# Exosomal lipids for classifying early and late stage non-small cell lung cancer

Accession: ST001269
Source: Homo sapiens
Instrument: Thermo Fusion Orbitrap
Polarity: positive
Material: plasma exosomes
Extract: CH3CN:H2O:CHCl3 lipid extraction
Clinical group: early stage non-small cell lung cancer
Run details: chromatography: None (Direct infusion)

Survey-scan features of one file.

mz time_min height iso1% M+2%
457.271 5.84 3.1e4 - -
687.548 5.93 3.0e5 42 -
376.298 5.93 2.7e5 24 -
850.785 5.93 1.1e5 - -
685.415 5.93 1.0e5 43 -
701.410 5.93 8.3e4 - -
711.548 5.93 7.2e4 48 -
173.449 5.93 5.7e4 - -
243.942 5.93 4.8e4 - -
689.563 5.93 4.4e4 - -
897.731 5.93 3.9e4 - -
392.288 5.93 3.4e4 - -
874.786 6.02 3.0e5 - -
902.816 6.02 9.3e4 - -
424.282 6.02 9.2e4 - -
895.715 6.02 6.3e4 60 -
446.888 6.02 4.2e4 - -
696.607 6.02 3.7e4 - -
298.178 6.02 3.0e4 - -
924.802 6.02 2.6e4 - -
311.929 6.02 2.3e4 - -
583.879 6.11 7.9e4 - -
447.904 6.11 7.2e4 - -
641.838 6.11 5.3e4 - -
573.850 6.11 5.1e4 - -
709.825 6.11 4.0e4 - -
204.084 6.11 3.9e4 - -
719.854 6.11 3.8e4 - -
242.925 6.11 3.8e4 - -
379.917 6.11 3.4e4 - -
515.891 6.20 9.1e4 - -
651.866 6.20 6.0e4 - -
546.831 6.20 5.7e4 - -
881.756 6.20 4.4e4 - -
478.844 6.20 3.8e4 - -
777.812 6.20 3.5e4 - -
707.795 6.20 3.0e4 - -
204.093 6.20 2.7e4 - -
614.819 6.29 5.6e4 - -
682.806 6.29 5.6e4 - -
